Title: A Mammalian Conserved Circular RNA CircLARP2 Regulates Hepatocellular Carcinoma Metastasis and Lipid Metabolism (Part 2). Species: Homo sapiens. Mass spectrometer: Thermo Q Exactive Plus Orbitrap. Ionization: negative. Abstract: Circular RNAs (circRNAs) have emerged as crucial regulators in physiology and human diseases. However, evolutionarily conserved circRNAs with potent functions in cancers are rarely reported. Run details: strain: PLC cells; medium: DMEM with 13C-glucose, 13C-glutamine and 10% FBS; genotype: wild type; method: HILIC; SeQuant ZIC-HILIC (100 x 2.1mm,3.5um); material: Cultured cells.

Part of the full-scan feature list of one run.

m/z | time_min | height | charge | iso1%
361.167 | 5.78 | 1.7e6 | - | -
198.931 | 5.80 | 1.7e6 | - | -
284.877 | 5.81 | 1.3e6 | - | -
293.179 | 5.81 | 1.4e7 | - | -
222.841 | 5.82 | 1.3e6 | - | -
436.283 | 5.85 | 4.6e7 | 1 | 24
439.293 | 5.85 | 1.3e7 | 1 | 22
504.271 | 5.85 | 5.7e6 | 1 | 27
451.333 | 5.85 | 5.4e6 | 1 | 23
449.327 | 5.85 | 5.2e6 | 1 | 40
447.320 | 5.85 | 3.6e6 | - | -
453.340 | 5.85 | 3.3e6 | 1 | 11
550.351 | 5.85 | 2.5e6 | 1 | 28
294.182 | 5.85 | 2.2e6 | - | -
445.313 | 5.85 | 2.1e6 | - | -
536.208 | 5.85 | 2.0e6 | 1 | 30
448.323 | 5.85 | 1.9e6 | - | -
446.317 | 5.85 | 1.4e6 | - | -
572.258 | 5.86 | 1.9e6 | 1 | 28
507.280 | 5.86 | 1.7e6 | 1 | 22
327.233 | 5.87 | 3.3e7 | 1 | 25
537.388 | 5.87 | 1.8e6 | - | -
530.365 | 5.87 | 1.2e6 | 1 | 32
539.395 | 5.88 | 2.9e6 | 1 | 42
395.220 | 5.88 | 2.5e6 | 1 | 30
538.391 | 5.88 | 1.3e6 | - | -
526.351 | 5.88 | 5.2e6 | 1 | 31
529.361 | 5.88 | 4.5e6 | - | -
541.402 | 5.88 | 2.8e6 | 1 | 32
543.408 | 5.88 | 2.0e6 | 1 | 17
271.228 | 5.89 | 2.8e6 | 1 | 17
284.877 | 5.92 | 1.2e6 | - | -
316.948 | 5.92 | 3.2e6 | - | -
384.935 | 5.92 | 1.9e6 | 1 | 7
396.891 | 5.92 | 1.6e6 | 1 | 8
222.841 | 5.92 | 1.2e6 | - | -
452.923 | 5.92 | 1.4e6 | 1 | 8
328.904 | 5.92 | 1.4e6 | 1 | 6
467.315 | 5.95 | 1.3e6 | - | -
462.299 | 5.96 | 1.1e7 | 1 | 25
465.309 | 5.96 | 3.9e6 | 1 | 25
530.286 | 5.96 | 1.7e6 | 1 | 30
552.367 | 5.97 | 2.4e6 | 1 | 27
555.377 | 5.97 | 2.1e6 | 1 | 29
353.142 | 5.97 | 1.6e6 | 1 | 15
507.195 | 6.03 | 1.5e6 | 1 | 25
303.233 | 6.04 | 1.2e8 | 1 | 22
371.220 | 6.04 | 1.1e7 | 1 | 23
403.158 | 6.04 | 3.4e6 | 1 | 25
439.208 | 6.04 | 3.7e6 | 1 | 25
367.264 | 6.08 | 1.2e6 | 1 | 30
396.891 | 6.10 | 2.0e6 | - | -
568.362 | 6.10 | 1.5e6 | 1 | 30
520.910 | 6.10 | 1.3e6 | - | -
200.859 | 6.13 | 1.4e6 | - | -
329.248 | 6.15 | 2.2e6 | 1 | 26
279.233 | 6.17 | 7.2e6 | 1 | 18
379.158 | 6.17 | 2.3e6 | 1 | 21
480.309 | 6.20 | 3.6e6 | 1 | 28
429.195 | 6.21 | 2.6e6 | 1 | 28
445.190 | 6.21 | 1.2e6 | 1 | 26
384.935 | 6.23 | 2.6e6 | 1 | 7
452.923 | 6.23 | 2.2e6 | 1 | 10
192.929 | 6.23 | 1.8e6 | - | -
328.903 | 6.23 | 1.7e6 | - | -
520.910 | 6.23 | 1.6e6 | 1 | 10
190.928 | 6.23 | 1.7e6 | - | -
405.264 | 6.26 | 2.4e6 | 1 | 29
450.299 | 6.28 | 1.2e6 | 1 | 27
568.362 | 6.28 | 1.2e7 | 1 | 30
571.372 | 6.28 | 5.3e6 | 1 | 33
583.412 | 6.28 | 3.3e6 | 1 | 60
573.379 | 6.28 | 3.2e6 | 1 | 31
585.419 | 6.28 | 3.0e6 | 1 | 29
582.409 | 6.28 | 2.7e6 | - | -
581.405 | 6.28 | 2.6e6 | - | -
580.402 | 6.28 | 2.2e6 | - | -
587.426 | 6.28 | 1.9e6 | 1 | 18
636.349 | 6.28 | 1.7e6 | 1 | 35
579.399 | 6.28 | 1.5e6 | - | -
578.395 | 6.28 | 1.4e6 | - | -
520.910 | 6.32 | 1.4e6 | 1 | 10
599.394 | 6.35 | 1.2e6 | 1 | 31
397.236 | 6.36 | 1.7e6 | 1 | 27
480.309 | 6.37 | 2.3e7 | 1 | 28
329.248 | 6.37 | 2.0e7 | 1 | 25
483.319 | 6.37 | 6.4e6 | 1 | 35
548.297 | 6.37 | 3.7e6 | 1 | 29
485.326 | 6.37 | 3.1e6 | 1 | 38
494.356 | 6.37 | 3.0e6 | - | -
492.350 | 6.37 | 3.0e6 | - | -
495.360 | 6.37 | 2.9e6 | - | -
497.366 | 6.37 | 2.5e6 | 1 | 35
493.353 | 6.37 | 2.5e6 | - | -
490.343 | 6.37 | 2.3e6 | - | -
496.363 | 6.37 | 2.2e6 | - | -
491.346 | 6.37 | 1.6e6 | - | -
616.284 | 6.37 | 1.5e6 | 1 | 32
499.373 | 6.37 | 1.5e6 | 1 | 15
488.336 | 6.37 | 1.3e6 | - | -
